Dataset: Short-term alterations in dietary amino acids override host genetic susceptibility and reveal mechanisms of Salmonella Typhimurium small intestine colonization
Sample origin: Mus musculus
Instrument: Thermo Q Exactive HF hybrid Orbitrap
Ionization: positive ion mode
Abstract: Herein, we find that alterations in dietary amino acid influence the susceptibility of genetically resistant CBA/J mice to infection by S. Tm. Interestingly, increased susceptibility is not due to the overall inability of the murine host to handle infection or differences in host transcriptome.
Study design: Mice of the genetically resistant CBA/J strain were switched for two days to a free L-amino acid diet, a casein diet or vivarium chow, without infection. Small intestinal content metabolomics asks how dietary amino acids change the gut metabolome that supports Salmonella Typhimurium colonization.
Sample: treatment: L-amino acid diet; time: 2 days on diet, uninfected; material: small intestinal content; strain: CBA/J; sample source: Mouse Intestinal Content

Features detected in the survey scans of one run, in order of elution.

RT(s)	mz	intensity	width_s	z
512	509.2819	5.4e5	6	-
512	261.1081	4.5e5	4	-
512	237.1082	3.8e5	14	-
512	345.2244	1.3e6	5	1
512	488.2827	5.1e5	6	1
513	428.7480	4.3e5	4	-
513	74.0236	2.6e6	2	-
513	455.2237	5.3e5	6	1
513	335.1448	3.8e5	6	-
514	305.1454	7.2e5	5	-
514	421.1816	6.6e5	5	1
514	520.8394	6.2e5	5	2
514	353.2288	1.3e6	4	2
514	375.2238	3.1e6	5	1
514	261.2002	1.2e6	5	-
514	377.1917	1.1e6	5	1
514	216.0868	5.5e5	8	-
515	273.1081	7.4e5	5	1
515	383.2036	5.5e5	5	-
515	317.2183	1.5e6	9	-
515	207.0976	1.0e6	2	-
515	319.1500	8.7e5	5	-
516	306.1594	1.3e6	5	1
516	441.2080	8.3e5	6	1
516	278.1533	7.5e5	5	-
516	401.7371	1.4e6	5	-
516	384.1876	8.6e5	6	-
516	877.4411	1.4e6	6	1
516	604.3666	3.9e5	4	-
516	259.1401	3.8e5	4	-
517	585.3298	1.3e6	4	-
517	802.4667	1.2e6	4	1
517	360.2366	4.2e5	5	2
517	402.2387	6.3e5	5	2
517	331.2339	1.5e6	5	-
517	274.1873	2.7e6	5	1
517	408.2241	2.6e6	5	1
517	207.0977	1.6e6	4	-
517	513.2944	5.8e5	6	2
517	554.3082	4.3e5	5	2
518	729.8827	3.9e5	6	1
518	347.2288	2.0e6	5	1
518	585.8314	7.7e5	5	2
518	170.0925	5.1e5	8	-
518	168.0769	4.8e5	8	-
518	446.2610	4.8e5	5	1
518	495.2660	4.8e5	5	-
518	331.1612	4.2e5	11	-
518	389.2394	1.0e6	5	1
518	206.1521	4.0e5	7	-
519	269.1244	1.0e6	6	-
519	451.2299	6.6e5	5	1
519	235.0925	3.8e5	5	-
520	248.1242	1.3e6	4	1
520	474.1641	5.3e5	13	-
520	893.7027	5.1e5	6	1
520	894.9959	4.6e5	4	2
520	599.2910	7.8e5	5	2
521	375.2351	1.6e6	5	1
521	234.1084	1.3e6	5	1
521	332.1564	4.4e5	5	1
521	204.0980	5.6e5	5	-
521	394.7426	2.7e6	6	2
521	388.2554	1.6e6	5	1
521	349.1904	5.0e5	5	-
521	893.9532	3.9e5	7	-
522	460.2766	7.6e5	5	1
522	319.1401	6.1e5	5	1
522	374.2398	1.6e6	5	1
522	402.2460	1.1e6	5	1
522	290.0846	5.9e5	9	-
522	402.2711	1.2e6	5	1
522	592.3123	1.1e6	5	1
522	361.2444	1.0e6	4	1
522	262.1035	4.8e5	6	-
523	829.9575	1.0e6	5	2
523	185.1286	5.5e5	6	-
523	349.1605	2.7e6	5	1
523	332.0951	1.4e6	11	1
523	416.2616	2.0e6	4	-
523	543.3250	4.7e5	5	1
523	284.0799	4.6e5	7	-
523	489.2304	4.2e5	5	1
523	365.1054	4.1e5	4	-
524	179.1286	1.2e6	6	-
524	369.2496	6.4e5	6	1
524	189.1347	5.7e5	5	-
524	345.2244	1.2e6	4	1
524	581.3295	4.1e5	4	1
524	309.1292	1.7e6	14	-
524	356.1928	1.0e6	6	1
525	412.2190	1.0e6	5	-
525	317.2183	2.2e6	5	1
525	188.1394	1.1e6	5	1
526	357.2495	1.1e6	7	1
526	331.2087	7.2e5	6	-
526	321.1291	4.9e5	15	-
526	126.0914	4.4e5	4	-
526	161.1285	1.4e6	5	1
526	417.2455	7.9e5	5	-
